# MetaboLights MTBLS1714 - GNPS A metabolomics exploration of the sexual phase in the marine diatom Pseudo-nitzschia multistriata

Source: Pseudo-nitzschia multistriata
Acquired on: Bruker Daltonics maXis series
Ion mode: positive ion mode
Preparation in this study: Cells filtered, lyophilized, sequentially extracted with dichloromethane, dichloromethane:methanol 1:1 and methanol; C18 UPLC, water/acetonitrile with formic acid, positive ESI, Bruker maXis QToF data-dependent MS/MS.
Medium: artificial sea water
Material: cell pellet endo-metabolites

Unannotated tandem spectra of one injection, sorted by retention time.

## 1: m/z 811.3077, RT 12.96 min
409.1626(120) 410.1663(32) 425.1366(1000)
426.1403(251) 427.1365(79)

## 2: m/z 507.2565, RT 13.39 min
86.0966(16) 124.9993(17) 184.0735(143)
507.2562(1000)

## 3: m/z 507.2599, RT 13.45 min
86.0970(39) 104.1074(52) 124.9995(27)
184.0732(138) 507.2565(1000)

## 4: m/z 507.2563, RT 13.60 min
86.0965(35) 104.1070(144) 124.9997(33)
184.0732(204) 507.2560(1000)

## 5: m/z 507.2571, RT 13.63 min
86.0965(17) 104.1071(55) 125.0004(14)
184.0734(105) 507.2564(1000)

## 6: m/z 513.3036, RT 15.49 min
184.0738(135) 513.3044(1000)

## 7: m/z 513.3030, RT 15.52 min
86.0961(84) 146.9822(90) 184.0733(101)
309.2423(65) 455.2175(138) 513.3035(1000)

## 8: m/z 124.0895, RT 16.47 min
84.9600(52) 122.0969(255) 124.0873(1000)

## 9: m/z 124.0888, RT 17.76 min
83.0600(82) 84.9599(37) 122.0968(241)
124.0871(1000)

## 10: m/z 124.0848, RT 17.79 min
122.0967(312) 124.0873(1000)

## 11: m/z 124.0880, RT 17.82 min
122.0967(251) 124.0871(1000)

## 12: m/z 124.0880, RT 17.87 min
122.0967(278) 124.0873(1000)

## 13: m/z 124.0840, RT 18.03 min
83.0603(50) 122.0968(208) 124.0873(1000)

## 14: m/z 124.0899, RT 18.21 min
83.0603(45) 122.0968(257) 124.0871(1000)

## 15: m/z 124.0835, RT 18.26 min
83.0605(45) 122.0963(222) 124.0873(1000)

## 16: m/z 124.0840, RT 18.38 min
83.0601(60) 106.0649(33) 122.0969(235)
124.0872(1000)

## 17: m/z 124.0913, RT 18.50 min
83.0605(256) 122.0964(1000)

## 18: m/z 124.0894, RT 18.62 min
83.0605(71) 106.0651(35) 122.0968(266)
124.0871(1000)

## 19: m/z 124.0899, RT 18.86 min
122.0966(282) 124.0871(1000)

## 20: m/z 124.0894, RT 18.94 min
83.0605(41) 122.0966(329) 124.0871(1000)

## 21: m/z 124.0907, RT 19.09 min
83.0607(84) 122.0966(318) 124.0871(1000)

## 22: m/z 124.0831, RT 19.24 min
83.0604(67) 106.0651(28) 122.0965(247)
124.0871(1000)

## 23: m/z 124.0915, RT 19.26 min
83.0604(207) 122.0967(1000)

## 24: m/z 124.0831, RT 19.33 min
83.0605(118) 122.0968(1000)

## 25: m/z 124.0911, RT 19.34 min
82.0649(29) 83.0603(46) 122.0965(239)
124.0872(1000)

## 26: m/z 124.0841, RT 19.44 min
82.0652(29) 83.0604(82) 122.0968(259)
124.0872(1000)

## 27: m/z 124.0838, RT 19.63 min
83.0604(44) 122.0966(363) 124.0871(1000)

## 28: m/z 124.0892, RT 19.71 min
77.0383(31) 122.0968(293) 124.0872(1000)

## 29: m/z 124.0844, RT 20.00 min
83.0603(95) 106.0651(36) 122.0966(358)
124.0871(1000)

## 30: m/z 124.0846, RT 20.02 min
79.0538(38) 83.0603(57) 106.0647(40)
122.0967(356) 124.0873(1000)

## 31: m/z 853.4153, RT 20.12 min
90.9768(50) 226.9523(65) 329.0280(65)
783.4271(193) 784.4319(95) 853.4139(1000)

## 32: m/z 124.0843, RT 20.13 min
83.0603(42) 122.0969(400) 124.0872(1000)

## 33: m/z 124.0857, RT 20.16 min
82.0653(29) 83.0602(39) 106.0657(35)
122.0967(300) 124.0873(1000)

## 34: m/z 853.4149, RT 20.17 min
198.9655(30) 329.0267(57) 783.4301(78)
784.4337(38) 853.4149(1000)

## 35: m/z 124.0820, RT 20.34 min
77.0382(100) 83.0601(136) 107.0723(122)
122.0964(1000)

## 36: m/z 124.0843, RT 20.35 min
83.0604(51) 106.0655(28) 122.0969(295)
124.0871(1000)

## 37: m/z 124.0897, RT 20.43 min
79.0545(30) 83.0602(44) 106.0657(20)
122.0966(228) 124.0872(1000)

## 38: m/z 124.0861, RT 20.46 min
82.0646(27) 83.0605(42) 106.0651(39)
122.0963(353) 124.0871(1000)

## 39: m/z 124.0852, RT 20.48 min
83.0601(38) 106.0651(28) 122.0966(347)
124.0871(1000)

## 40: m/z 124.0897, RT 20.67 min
79.0539(24) 83.0601(55) 122.0966(315)
124.0869(1000)

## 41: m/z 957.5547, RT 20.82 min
655.3302(36) 957.5543(1000)

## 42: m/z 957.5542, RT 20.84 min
85.0290(14) 97.0283(20) 655.3287(27)
957.5543(1000)

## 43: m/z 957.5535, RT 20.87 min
73.0287(15) 85.0282(20) 97.0286(21)
655.3307(29) 957.5542(1000)

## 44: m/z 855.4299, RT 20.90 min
226.9533(47) 855.4276(1000)

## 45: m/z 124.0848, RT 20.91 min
82.0650(33) 83.0602(55) 107.0724(45)
122.0964(415) 124.0869(1000)

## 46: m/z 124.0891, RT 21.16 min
82.0650(20) 83.0603(38) 106.0654(24)
122.0966(297) 124.0871(1000)

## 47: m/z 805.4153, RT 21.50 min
226.9528(72) 329.0266(46) 805.4126(1000)

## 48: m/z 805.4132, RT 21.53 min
226.9509(67) 805.4134(1000)

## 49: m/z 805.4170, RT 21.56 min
90.9766(61) 226.9513(73) 555.2192(44)
805.4122(1000)

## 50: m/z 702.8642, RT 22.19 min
90.9769(347) 158.9642(78) 226.9519(1000)
227.9551(45) 294.9389(116) 362.9264(176)
430.9149(78)

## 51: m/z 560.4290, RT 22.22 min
226.9510(48) 320.2210(44) 560.4288(1000)

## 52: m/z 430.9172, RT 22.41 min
90.9768(697) 158.9640(859) 226.9517(1000)
227.9545(46) 429.3196(262)

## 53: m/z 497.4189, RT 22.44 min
90.9767(378) 158.9645(377) 226.9518(1000)
362.9258(38) 497.4181(171)

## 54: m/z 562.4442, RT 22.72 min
226.9517(37) 320.2211(34) 562.4440(1000)

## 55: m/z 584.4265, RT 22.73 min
226.9510(114) 242.9257(56) 342.2024(88)
584.4269(1000)

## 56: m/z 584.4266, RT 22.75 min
226.9524(46) 242.9259(39) 342.2018(99)
584.4254(1000)

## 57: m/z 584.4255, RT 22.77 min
120.0036(19) 342.2015(119) 343.2039(20)
584.4260(1000)

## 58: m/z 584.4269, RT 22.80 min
242.9254(46) 342.2011(117) 584.4250(1000)

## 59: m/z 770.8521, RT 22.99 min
90.9768(471) 158.9641(111) 226.9516(1000)
227.9556(46) 294.9387(118) 362.9262(451)
430.9144(208)

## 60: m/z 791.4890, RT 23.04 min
226.9530(44) 723.5015(1000) 724.5043(423)
725.5053(120)

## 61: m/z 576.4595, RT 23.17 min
575.4125(245) 576.4139(66) 576.4592(1000)

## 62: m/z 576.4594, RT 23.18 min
265.9620(19) 334.2356(32) 576.4598(1000)

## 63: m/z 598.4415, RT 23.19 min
90.9769(44) 226.9519(245) 356.2184(138)
598.4416(1000)

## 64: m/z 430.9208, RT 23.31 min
90.9768(526) 158.9645(742) 226.9520(1000)
227.9550(37) 429.3190(200)

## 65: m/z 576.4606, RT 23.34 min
334.2361(51) 576.4605(1000)

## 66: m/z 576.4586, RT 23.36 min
334.2366(29) 576.4598(1000)

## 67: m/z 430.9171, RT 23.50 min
90.9766(716) 158.9642(902) 226.9514(1000)
227.9544(47) 429.3178(258)

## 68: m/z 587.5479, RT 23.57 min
90.9766(59) 226.9514(150) 265.9624(50)
587.5490(1000)

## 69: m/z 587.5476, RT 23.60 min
90.9771(52) 158.9633(51) 226.9517(140)
587.5484(1000)

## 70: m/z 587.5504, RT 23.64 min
90.9766(40) 226.9525(74) 265.9640(44)
587.5482(1000)

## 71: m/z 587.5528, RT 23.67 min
226.9519(71) 265.9633(44) 587.5479(1000)

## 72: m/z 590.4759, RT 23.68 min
588.5520(179) 590.4753(1000)

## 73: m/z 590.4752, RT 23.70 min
348.2515(24) 588.5519(181) 590.4755(1000)

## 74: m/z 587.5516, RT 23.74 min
226.9512(80) 265.9626(39) 587.5482(1000)

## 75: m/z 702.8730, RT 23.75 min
90.9766(310) 158.9644(65) 226.9517(1000)
294.9396(71) 362.9265(245) 430.9134(88)

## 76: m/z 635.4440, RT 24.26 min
90.9767(269) 158.9639(61) 226.9519(1000)
227.9549(32) 294.9390(50) 362.9265(91)
430.9133(35) 605.3947(30) 633.4554(35)
635.4414(163)

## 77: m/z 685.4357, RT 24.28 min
226.9516(23) 685.4352(1000)

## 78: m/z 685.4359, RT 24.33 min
685.4362(1000)

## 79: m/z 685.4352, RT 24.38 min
685.4354(1000)

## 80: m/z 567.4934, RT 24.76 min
90.9768(218) 158.9640(100) 226.9517(1000)
227.9550(42) 567.4946(76)

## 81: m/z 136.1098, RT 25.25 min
77.0384(60) 106.0652(48) 120.0806(125)
121.0880(192) 134.0961(65) 136.1122(1000)

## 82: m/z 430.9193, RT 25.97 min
90.9768(665) 158.9641(1000) 226.9520(905)
227.9550(55) 429.3187(439)

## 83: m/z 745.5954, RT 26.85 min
743.5811(46) 745.5950(1000)

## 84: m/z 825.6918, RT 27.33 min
90.9765(46) 226.9514(83) 571.4697(61)
825.6940(1000)

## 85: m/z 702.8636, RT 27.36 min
90.9766(429) 158.9645(133) 226.9517(1000)
227.9549(48) 294.9395(94) 362.9266(249)
430.9132(92)

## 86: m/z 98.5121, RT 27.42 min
55.9342(113) 57.9348(98) 72.9371(415)
77.9987(432) 81.9373(236) 82.9966(215)
87.0039(1000) 88.0042(216) 96.0093(185)
97.0097(180)

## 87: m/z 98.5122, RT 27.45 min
55.9342(110) 72.9370(464) 77.9986(419)
81.9373(268) 82.9965(210) 86.0061(76)
87.0039(1000) 88.0043(144) 96.0091(165)
97.0096(95)

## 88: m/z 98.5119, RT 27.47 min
68.9933(83) 72.9370(257) 77.9986(584)
81.9374(169) 82.9964(251) 86.0064(54)
87.0039(1000) 88.0040(90) 96.0094(151)
97.0093(59)

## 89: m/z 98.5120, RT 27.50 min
68.9934(75) 72.9371(280) 77.9987(558)
81.9373(138) 82.9965(268) 86.0062(59)
87.0040(1000) 88.0043(75) 96.0094(138)
97.0000(45)

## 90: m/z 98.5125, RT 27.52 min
55.9341(43) 68.9936(106) 72.9370(247)
77.9988(609) 81.9374(147) 82.9966(275)
87.0040(1000) 88.0043(72) 96.0094(148)
96.9996(46)

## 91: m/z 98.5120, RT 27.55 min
55.9344(53) 68.9934(117) 72.9371(308)
77.9987(560) 81.9374(147) 82.9965(305)
86.0066(43) 87.0040(1000) 88.0042(63)
96.0095(185)

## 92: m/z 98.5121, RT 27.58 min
55.9344(46) 68.9933(72) 72.9371(283)
77.9987(515) 81.9375(173) 82.9965(214)
87.0040(1000) 88.0045(56) 96.0095(159)
97.0096(44)

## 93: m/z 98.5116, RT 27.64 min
55.9343(117) 68.9936(45) 72.9370(458)
77.9988(397) 81.9373(214) 82.9966(186)
86.0064(54) 87.0040(1000) 88.0044(54)
96.0094(163)

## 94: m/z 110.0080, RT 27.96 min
55.9343(48) 68.9936(54) 72.9369(111)
77.9988(309) 81.9376(178) 82.9965(189)
87.0040(1000) 88.0046(57) 96.0094(182)
99.9481(124)

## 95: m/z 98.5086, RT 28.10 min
68.9930(64) 72.9371(378) 77.9986(390)
81.9374(183) 82.9964(143) 86.0066(67)
87.0039(1000) 88.0050(91) 96.0094(278)
96.9997(57)
